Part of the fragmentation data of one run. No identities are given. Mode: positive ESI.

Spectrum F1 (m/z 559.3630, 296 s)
1. picco 108.086: 7
2. picco 111.091: 7
3. picco 112.073: 5
4. picco 125.001: 5
5. picco 135.123: 5
6. picco 136.083: 5
7. picco 137.110: 94
8. picco 155.124: 100
9. picco 156.129: 6
10. picco 165.150: 7
11. picco 217.082: 28
12. picco 218.090: 6
13. picco 235.091: 91
14. picco 235.126: 6
15. picco 236.096: 16
16. picco 248.097: 5
17. picco 326.287: 6
18. picco 541.358: 10

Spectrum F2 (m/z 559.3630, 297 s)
1. picco 77.042: 6
2. picco 86.100: 8
3. picco 91.055: 3
4. picco 95.090: 4
5. picco 111.098: 3
6. picco 137.111: 77
7. picco 155.125: 55
8. picco 205.090: 3
9. picco 217.080: 25
10. picco 227.029: 11
11. picco 235.091: 100
12. picco 236.094: 6
13. picco 237.088: 5
14. picco 248.093: 3
15. picco 309.139: 4
16. picco 350.833: 4
17. picco 362.064: 3
18. picco 410.869: 5

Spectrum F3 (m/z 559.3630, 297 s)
1. picco 67.057: 11
2. picco 93.064: 7
3. picco 94.067: 7
4. picco 96.083: 6
5. picco 127.008: 3
6. picco 132.021: 3
7. picco 137.112: 59
8. picco 138.119: 11
9. picco 150.139: 4
10. picco 155.122: 19
11. picco 217.083: 13
12. picco 223.216: 3
13. picco 235.090: 100
14. picco 235.136: 6
15. picco 236.094: 6
16. picco 256.275: 7
17. picco 382.182: 3
18. picco 405.823: 5

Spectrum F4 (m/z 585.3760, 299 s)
1. picco 125.004: 23
2. picco 137.110: 36
3. picco 138.114: 8
4. picco 163.127: 32
5. picco 164.132: 4
6. picco 181.133: 7
7. picco 243.096: 9
8. picco 245.143: 7
9. picco 261.107: 100
10. picco 262.111: 9
11. picco 276.204: 5

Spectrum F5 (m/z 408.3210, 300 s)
1. picco 93.061: 3
2. picco 96.084: 3
3. picco 108.084: 31
4. picco 108.135: 4
5. picco 109.086: 3
6. picco 123.072: 6
7. picco 124.079: 22
8. picco 134.065: 6
9. picco 136.080: 100
10. picco 137.085: 14
11. picco 152.075: 78
12. picco 153.079: 7
13. picco 390.310: 28
14. picco 391.314: 5

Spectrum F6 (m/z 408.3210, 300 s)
1. picco 108.085: 42
2. picco 117.064: 3
3. picco 123.071: 5
4. picco 124.080: 37
5. picco 134.062: 8
6. picco 136.080: 100
7. picco 137.086: 14
8. picco 138.093: 3
9. picco 152.075: 84
10. picco 153.079: 11
11. picco 154.089: 4
12. picco 390.310: 40
13. picco 391.314: 9

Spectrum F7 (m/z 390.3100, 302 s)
1. picco 108.085: 10
2. picco 136.081: 100
3. picco 137.085: 13
4. picco 138.069: 5
5. picco 152.081: 4
6. picco 154.089: 9
7. picco 166.081: 4
8. picco 307.862: 4
9. picco 390.307: 27

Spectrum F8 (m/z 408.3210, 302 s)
1. picco 108.084: 22
2. picco 124.080: 38
3. picco 134.064: 3
4. picco 136.080: 100
5. picco 137.084: 8
6. picco 152.075: 70
7. picco 153.078: 4
8. picco 390.308: 33
9. picco 391.314: 8

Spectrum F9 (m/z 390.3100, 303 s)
1. picco 93.060: 4
2. picco 108.085: 36
3. picco 118.069: 4
4. picco 136.079: 100
5. picco 137.082: 10
6. picco 138.070: 10
7. picco 149.032: 3
8. picco 154.093: 5
9. picco 243.128: 4

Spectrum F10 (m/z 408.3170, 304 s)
1. picco 108.085: 28
2. picco 123.072: 3
3. picco 124.079: 31
4. picco 134.065: 5
5. picco 136.080: 100
6. picco 137.085: 9
7. picco 152.075: 75
8. picco 153.077: 4
9. picco 154.088: 4
10. picco 390.309: 33
11. picco 391.314: 7

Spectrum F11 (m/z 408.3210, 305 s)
1. picco 108.085: 6
2. picco 123.071: 4
3. picco 124.080: 32
4. picco 134.065: 4
5. picco 136.080: 100
6. picco 137.086: 12
7. picco 152.075: 67
8. picco 154.088: 5
9. picco 390.306: 40
10. picco 391.310: 10

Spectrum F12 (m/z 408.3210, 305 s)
1. picco 108.084: 23
2. picco 123.073: 4
3. picco 124.079: 38
4. picco 134.064: 5
5. picco 136.080: 100
6. picco 137.085: 10
7. picco 152.075: 73
8. picco 153.079: 8
9. picco 154.093: 4
10. picco 390.307: 38
11. picco 391.310: 8

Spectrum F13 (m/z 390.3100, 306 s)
1. picco 77.043: 4
2. picco 91.058: 4
3. picco 93.075: 3
4. picco 108.085: 18
5. picco 116.058: 5
6. picco 124.079: 5
7. picco 136.081: 100
8. picco 137.091: 10
9. picco 149.024: 5
10. picco 151.086: 3
11. picco 154.091: 5
12. picco 158.065: 8
13. picco 214.136: 5
14. picco 263.107: 5
15. picco 314.187: 4
16. picco 328.335: 3
17. picco 390.307: 16

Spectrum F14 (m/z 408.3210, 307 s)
1. picco 108.084: 30
2. picco 123.074: 4
3. picco 124.079: 25
4. picco 134.066: 5
5. picco 136.080: 100
6. picco 137.085: 6
7. picco 152.075: 72
8. picco 153.079: 6
9. picco 154.088: 8
10. picco 390.306: 29
11. picco 391.310: 8

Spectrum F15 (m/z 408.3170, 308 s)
1. picco 108.084: 21
2. picco 123.071: 11
3. picco 124.079: 35
4. picco 134.061: 7
5. picco 136.080: 100
6. picco 137.084: 13
7. picco 138.087: 3
8. picco 152.075: 85
9. picco 153.076: 5
10. picco 154.089: 4
11. picco 390.310: 40
12. picco 391.307: 10

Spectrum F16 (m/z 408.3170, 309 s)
1. picco 108.084: 8
2. picco 124.079: 22
3. picco 134.062: 6
4. picco 136.080: 100
5. picco 137.082: 10
6. picco 150.060: 4
7. picco 152.074: 92
8. picco 153.077: 8
9. picco 154.094: 4
10. picco 297.128: 3
11. picco 338.848: 4
12. picco 390.305: 47
13. picco 391.302: 28
14. picco 392.319: 3

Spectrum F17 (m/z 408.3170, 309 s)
1. picco 108.084: 18
2. picco 123.065: 4
3. picco 123.075: 5
4. picco 124.079: 44
5. picco 134.066: 6
6. picco 136.079: 100
7. picco 137.088: 9
8. picco 150.060: 3
9. picco 152.075: 60
10. picco 153.079: 5
11. picco 154.091: 4
12. picco 390.310: 34

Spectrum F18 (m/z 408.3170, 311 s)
1. picco 93.060: 8
2. picco 108.086: 29
3. picco 123.069: 3
4. picco 124.080: 66
5. picco 124.111: 4
6. picco 125.085: 4
7. picco 134.066: 10
8. picco 136.080: 100
9. picco 137.084: 10
10. picco 138.088: 6
11. picco 152.075: 80
12. picco 152.111: 8
13. picco 153.072: 4
14. picco 172.117: 3
15. picco 390.310: 44
16. picco 391.310: 4

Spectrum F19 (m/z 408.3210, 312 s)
1. picco 93.063: 7
2. picco 108.085: 13
3. picco 124.080: 36
4. picco 136.081: 100
5. picco 137.081: 13
6. picco 139.091: 4
7. picco 152.075: 93
8. picco 153.078: 4
9. picco 154.088: 14
10. picco 172.131: 6
11. picco 208.100: 4
12. picco 287.868: 4
13. picco 390.309: 21
14. picco 391.308: 7

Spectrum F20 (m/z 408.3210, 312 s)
1. picco 93.057: 5
2. picco 95.054: 6
3. picco 108.084: 16
4. picco 109.088: 3
5. picco 117.060: 4
6. picco 123.071: 3
7. picco 124.081: 24
8. picco 136.080: 100
9. picco 137.086: 19
10. picco 152.075: 57
11. picco 153.084: 6
12. picco 332.846: 4
13. picco 390.309: 23
14. picco 391.315: 5

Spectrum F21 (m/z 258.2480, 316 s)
1. picco 71.092: 4
2. picco 72.048: 100
3. picco 72.068: 3
4. picco 85.107: 17
5. picco 107.053: 4
6. picco 129.070: 4
7. picco 130.070: 4
8. picco 139.085: 6
9. picco 140.958: 5
10. picco 182.095: 4
11. picco 184.120: 4
12. picco 186.114: 4
13. picco 198.933: 4
14. picco 211.109: 17
15. picco 212.241: 38
16. picco 213.241: 21
17. picco 230.256: 45
18. picco 240.235: 27

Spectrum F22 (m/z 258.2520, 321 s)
1. picco 55.060: 7
2. picco 71.093: 5
3. picco 72.046: 100
4. picco 85.108: 5
5. picco 86.111: 6
6. picco 108.054: 7
7. picco 130.082: 5
8. picco 189.118: 15
9. picco 201.986: 5
10. picco 204.138: 10
11. picco 205.147: 5
12. picco 212.241: 12
13. picco 230.253: 52
14. picco 231.107: 5
15. picco 231.259: 6
16. picco 240.236: 48
17. picco 241.240: 16
18. picco 256.071: 6

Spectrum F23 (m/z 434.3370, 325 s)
1. picco 108.086: 12
2. picco 122.060: 4
3. picco 124.080: 16
4. picco 134.066: 5
5. picco 136.080: 100
6. picco 137.085: 10
7. picco 152.075: 48
8. picco 153.078: 4
9. picco 174.094: 5
10. picco 175.103: 3
11. picco 398.316: 7
12. picco 416.326: 39
13. picco 417.330: 12

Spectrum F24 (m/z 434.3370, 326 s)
1. picco 106.070: 3
2. picco 108.085: 18
3. picco 124.080: 22
4. picco 125.081: 4
5. picco 134.066: 4
6. picco 136.080: 100
7. picco 137.084: 10
8. picco 152.075: 57
9. picco 153.078: 3
10. picco 174.085: 3
11. picco 174.096: 7
12. picco 398.313: 7
13. picco 416.325: 46
14. picco 417.327: 11

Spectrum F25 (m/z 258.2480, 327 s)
1. picco 59.077: 7
2. picco 70.070: 13
3. picco 72.047: 100
4. picco 86.064: 7
5. picco 105.954: 10
6. picco 115.058: 7
7. picco 171.124: 8
8. picco 175.088: 7
9. picco 204.082: 8
10. picco 209.148: 12
11. picco 212.245: 48
12. picco 213.251: 11
13. picco 216.223: 8
14. picco 225.158: 9
15. picco 230.254: 56
16. picco 231.252: 15
17. picco 240.242: 31
18. picco 241.240: 30

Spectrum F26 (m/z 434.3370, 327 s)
1. picco 108.085: 17
2. picco 124.080: 16
3. picco 134.063: 4
4. picco 136.080: 100
5. picco 137.083: 12
6. picco 138.091: 3
7. picco 152.075: 45
8. picco 153.081: 4
9. picco 174.094: 7
10. picco 175.099: 3
11. picco 208.104: 4
12. picco 398.317: 6
13. picco 416.324: 46
14. picco 417.325: 11

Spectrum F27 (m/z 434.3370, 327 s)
1. picco 108.086: 12
2. picco 123.070: 4
3. picco 124.080: 23
4. picco 136.080: 100
5. picco 137.085: 12
6. picco 152.076: 49
7. picco 154.093: 4
8. picco 174.097: 6
9. picco 398.314: 8
10. picco 416.325: 52
11. picco 417.329: 14

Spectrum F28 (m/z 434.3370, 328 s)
1. picco 108.085: 19
2. picco 124.081: 24
3. picco 134.067: 3
4. picco 136.080: 100
5. picco 137.086: 9
6. picco 148.078: 4
7. picco 152.075: 42
8. picco 174.093: 8
9. picco 208.104: 3
10. picco 398.312: 7
11. picco 399.319: 3
12. picco 416.325: 53
13. picco 417.331: 13

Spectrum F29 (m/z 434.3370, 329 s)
1. picco 108.085: 8
2. picco 124.080: 24
3. picco 136.080: 100
4. picco 137.088: 7
5. picco 147.069: 3
6. picco 148.081: 3
7. picco 152.076: 47
8. picco 174.094: 8
9. picco 398.318: 4
10. picco 399.325: 3
11. picco 416.324: 33
12. picco 417.326: 15

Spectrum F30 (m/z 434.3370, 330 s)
1. picco 108.086: 13
2. picco 109.087: 5
3. picco 124.079: 21
4. picco 134.065: 3
5. picco 136.080: 100
6. picco 137.082: 14
7. picco 148.077: 3
8. picco 152.075: 48
9. picco 153.080: 5
10. picco 154.090: 4
11. picco 174.093: 8
12. picco 314.731: 3
13. picco 398.315: 4
14. picco 416.325: 49
15. picco 417.322: 16

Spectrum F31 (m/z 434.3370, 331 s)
1. picco 106.067: 4
2. picco 108.084: 16
3. picco 124.079: 20
4. picco 134.066: 4
5. picco 136.080: 100
6. picco 137.085: 10
7. picco 152.075: 55
8. picco 161.092: 3
9. picco 174.101: 6
10. picco 398.320: 9
11. picco 416.326: 52
12. picco 417.335: 8

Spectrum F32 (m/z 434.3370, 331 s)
1. picco 108.082: 17
2. picco 124.079: 20
3. picco 134.064: 6
4. picco 136.080: 100
5. picco 137.084: 18
6. picco 148.081: 4
7. picco 152.075: 46
8. picco 174.099: 11
9. picco 175.103: 5
10. picco 188.112: 4
11. picco 398.312: 4
12. picco 416.324: 49
13. picco 417.328: 13
14. picco 418.332: 3

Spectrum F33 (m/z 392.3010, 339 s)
1. picco 81.048: 26
2. picco 95.064: 5
3. picco 138.070: 100
4. picco 139.073: 11
5. picco 156.081: 5

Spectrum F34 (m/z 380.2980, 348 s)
1. picco 81.048: 28
2. picco 95.065: 10
3. picco 138.070: 100
4. picco 139.076: 4
5. picco 156.080: 5

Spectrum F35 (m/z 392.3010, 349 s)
1. picco 81.048: 21
2. picco 95.061: 12
3. picco 138.071: 100

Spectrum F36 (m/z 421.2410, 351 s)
1. picco 120.974: 3
2. picco 123.997: 5
3. picco 136.087: 3
4. picco 141.095: 9
5. picco 146.986: 100
6. picco 147.087: 5
7. picco 147.112: 5
8. picco 162.943: 7
9. picco 170.986: 6
10. picco 172.049: 3
11. picco 209.045: 3
12. picco 221.060: 53
13. picco 225.030: 6
14. picco 226.088: 4
15. picco 321.155: 33
16. picco 322.165: 7
17. picco 343.252: 5
18. picco 421.236: 9

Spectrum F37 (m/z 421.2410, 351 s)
1. picco 120.974: 5
2. picco 141.091: 15
3. picco 146.987: 100
4. picco 149.037: 4
5. picco 187.110: 10
6. picco 203.049: 6
7. picco 221.061: 43
8. picco 321.147: 34
9. picco 321.179: 3
10. picco 322.150: 4
11. picco 421.243: 9

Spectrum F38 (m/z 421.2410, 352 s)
1. picco 141.093: 15
2. picco 146.986: 100
3. picco 203.048: 10
4. picco 221.060: 57
5. picco 281.054: 3
6. picco 321.151: 43
7. picco 322.150: 4
8. picco 339.178: 3
9. picco 421.236: 21

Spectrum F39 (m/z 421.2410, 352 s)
1. picco 120.970: 6
2. picco 141.093: 9
3. picco 146.986: 100
4. picco 147.993: 4
5. picco 203.049: 9
6. picco 221.061: 41
7. picco 222.066: 6
8. picco 321.151: 40
9. picco 421.240: 8

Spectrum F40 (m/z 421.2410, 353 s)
1. picco 120.971: 3
2. picco 141.091: 8
3. picco 146.986: 100
4. picco 203.046: 4
5. picco 221.060: 49
6. picco 321.150: 47
7. picco 322.155: 6
8. picco 421.237: 18

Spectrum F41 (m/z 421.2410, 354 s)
1. picco 120.974: 3
2. picco 141.094: 8
3. picco 145.006: 5
4. picco 146.986: 100
5. picco 203.049: 10
6. picco 221.060: 42
7. picco 241.183: 4
8. picco 321.152: 54
9. picco 322.151: 5
10. picco 421.239: 14

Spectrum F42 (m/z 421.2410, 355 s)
1. picco 141.095: 6
2. picco 146.986: 100
3. picco 162.952: 4
4. picco 203.051: 13
5. picco 221.061: 37
6. picco 321.150: 43
7. picco 421.240: 21

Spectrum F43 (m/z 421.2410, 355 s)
1. picco 141.092: 6
2. picco 146.985: 100
3. picco 147.980: 4
4. picco 148.993: 3
5. picco 203.049: 5
6. picco 203.065: 3
7. picco 221.060: 46
8. picco 222.063: 6
9. picco 223.063: 6
10. picco 240.010: 4
11. picco 248.081: 4
12. picco 253.276: 3
13. picco 277.127: 6
14. picco 321.149: 67
15. picco 322.158: 4
16. picco 421.240: 27

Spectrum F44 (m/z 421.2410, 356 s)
1. picco 116.059: 5
2. picco 133.083: 11
3. picco 136.084: 5
4. picco 141.093: 13
5. picco 142.095: 3
6. picco 146.985: 100
7. picco 203.051: 4
8. picco 221.063: 35
9. picco 308.866: 5
10. picco 321.149: 57
11. picco 322.159: 8
12. picco 335.803: 6
13. picco 375.249: 4

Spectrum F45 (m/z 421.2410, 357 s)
1. picco 53.039: 5
2. picco 120.971: 8
3. picco 141.092: 11
4. picco 146.985: 100
5. picco 149.032: 4
6. picco 181.141: 4
7. picco 203.048: 13
8. picco 203.063: 24
9. picco 221.059: 61
10. picco 232.977: 5
11. picco 253.263: 4
12. picco 255.189: 5
13. picco 265.087: 4
14. picco 283.129: 5
15. picco 321.150: 42
16. picco 335.149: 6
17. picco 405.163: 9
18. picco 421.246: 11

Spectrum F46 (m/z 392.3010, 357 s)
1. picco 81.048: 32
2. picco 95.062: 10
3. picco 138.071: 100
4. picco 139.074: 14
5. picco 140.072: 4
6. picco 156.080: 4
7. picco 264.291: 6

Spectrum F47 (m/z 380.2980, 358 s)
1. picco 81.048: 24
2. picco 95.063: 4
3. picco 138.071: 100
4. picco 139.073: 12
5. picco 156.081: 5

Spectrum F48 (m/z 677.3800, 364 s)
1. picco 111.045: 2
2. picco 127.041: 2
3. picco 155.075: 4
4. picco 156.075: 2
5. picco 168.153: 1
6. picco 171.062: 3
7. picco 243.118: 3
8. picco 271.155: 2
9. picco 287.154: 1
10. picco 311.320: 1
11. picco 331.165: 2
12. picco 331.197: 2
13. picco 347.174: 4
14. picco 375.212: 2
15. picco 566.186: 2
16. picco 573.330: 2
17. picco 613.073: 2
18. picco 677.378: 100

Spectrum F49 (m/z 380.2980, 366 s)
1. picco 81.048: 26
2. picco 95.064: 12
3. picco 138.070: 100
4. picco 139.075: 3
5. picco 156.067: 7
6. picco 156.083: 3
7. picco 178.015: 3

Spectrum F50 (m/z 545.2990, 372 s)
1. picco 111.045: 6
2. picco 112.056: 1
3. picco 127.042: 7
4. picco 142.064: 1
5. picco 155.072: 2
6. picco 156.081: 2
7. picco 171.063: 3
8. picco 199.104: 1
9. picco 215.097: 2
10. picco 243.130: 2
11. picco 248.133: 1
12. picco 292.151: 2
13. picco 349.175: 2
14. picco 431.264: 2
15. picco 440.224: 1
16. picco 441.259: 2
17. picco 503.358: 1
18. picco 545.298: 100

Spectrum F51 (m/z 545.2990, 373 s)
1. picco 98.037: 4
2. picco 111.044: 3
3. picco 112.052: 4
4. picco 127.041: 4
5. picco 138.047: 2
6. picco 142.058: 1
7. picco 156.077: 4
8. picco 186.093: 2
9. picco 199.100: 4
10. picco 215.101: 3
11. picco 216.097: 2
12. picco 217.116: 2
13. picco 280.009: 2
14. picco 349.186: 1
15. picco 439.226: 1
16. picco 450.396: 1
17. picco 516.162: 1
18. picco 545.301: 100

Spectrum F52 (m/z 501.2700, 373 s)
1. picco 83.012: 16
2. picco 112.052: 4
3. picco 142.065: 8
4. picco 155.082: 7
5. picco 160.076: 4
6. picco 171.065: 10
7. picco 179.131: 6
8. picco 199.100: 5
9. picco 202.107: 7
10. picco 263.112: 5
11. picco 278.123: 14
12. picco 293.146: 5
13. picco 301.152: 4
14. picco 305.143: 9
15. picco 324.151: 4
16. picco 397.214: 7
17. picco 407.790: 4
18. picco 501.269: 100

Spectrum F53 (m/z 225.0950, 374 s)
1. picco 69.000: 16
2. picco 74.015: 8
3. picco 77.043: 100
4. picco 105.038: 85
5. picco 106.041: 5
6. picco 147.046: 5
7. picco 170.089: 4

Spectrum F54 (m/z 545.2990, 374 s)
1. picco 111.044: 4
2. picco 112.052: 2
3. picco 113.058: 2
4. picco 127.038: 7
5. picco 175.091: 3
6. picco 187.117: 3
7. picco 196.993: 3
8. picco 199.096: 4
9. picco 223.172: 4
10. picco 280.127: 2
11. picco 296.207: 3
12. picco 324.126: 3
13. picco 330.196: 3
14. picco 350.168: 3
15. picco 371.181: 4
16. picco 441.186: 3
17. picco 441.229: 2
18. picco 545.297: 100

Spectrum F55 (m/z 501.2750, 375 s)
1. picco 83.009: 2
2. picco 98.036: 4
3. picco 112.050: 4
4. picco 142.063: 5
5. picco 165.089: 2
6. picco 176.042: 2
7. picco 180.029: 11
8. picco 231.944: 2
9. picco 233.107: 2
10. picco 263.098: 3
11. picco 305.142: 11
12. picco 336.182: 2
13. picco 392.159: 4
14. picco 397.202: 5
15. picco 397.838: 2
16. picco 443.833: 2
17. picco 471.143: 3
18. picco 501.270: 100

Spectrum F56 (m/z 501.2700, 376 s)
1. picco 137.116: 4
2. picco 142.065: 11
3. picco 155.076: 10
4. picco 171.068: 5
5. picco 171.083: 4
6. picco 199.105: 4
7. picco 231.036: 4
8. picco 263.117: 5
9. picco 284.266: 4
10. picco 305.142: 7
11. picco 308.150: 4
12. picco 327.775: 4
13. picco 408.786: 5
14. picco 425.802: 5
15. picco 433.042: 4
16. picco 454.424: 4
17. picco 463.275: 4
18. picco 501.272: 100

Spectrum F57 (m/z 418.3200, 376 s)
1. picco 81.048: 19
2. picco 95.066: 11
3. picco 96.070: 4
4. picco 109.081: 3
5. picco 138.069: 100
6. picco 139.066: 6
7. picco 156.080: 8
8. picco 183.126: 3

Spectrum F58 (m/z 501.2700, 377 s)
1. picco 91.057: 7
2. picco 110.090: 9
3. picco 111.044: 15
4. picco 185.050: 7
5. picco 227.119: 7
6. picco 245.965: 10
7. picco 288.919: 7
8. picco 311.134: 7
9. picco 316.301: 20
10. picco 328.254: 7
11. picco 350.269: 10
12. picco 367.188: 8
13. picco 396.193: 18
14. picco 397.222: 13
15. picco 425.816: 7
16. picco 426.802: 9
17. picco 430.030: 7
18. picco 501.268: 100

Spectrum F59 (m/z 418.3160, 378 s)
1. picco 81.048: 28
2. picco 95.064: 3
3. picco 138.071: 100
4. picco 139.073: 12
5. picco 156.086: 4

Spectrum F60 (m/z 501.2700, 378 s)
1. picco 70.069: 17
2. picco 120.088: 17
3. picco 131.084: 16
4. picco 137.125: 17
5. picco 148.030: 15
6. picco 192.062: 19
7. picco 192.143: 19
8. picco 194.910: 16
9. picco 209.180: 19
10. picco 221.072: 15
11. picco 223.215: 18
12. picco 255.232: 15
13. picco 285.230: 17
14. picco 326.287: 17
15. picco 345.769: 16
16. picco 371.813: 15
17. picco 382.148: 23
18. picco 501.266: 100

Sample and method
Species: Burkholderia glumae
Acquired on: Xevo G2 Q-Tof
Preparation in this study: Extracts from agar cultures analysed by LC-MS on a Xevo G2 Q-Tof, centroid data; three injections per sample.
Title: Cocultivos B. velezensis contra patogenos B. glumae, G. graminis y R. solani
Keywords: coculture
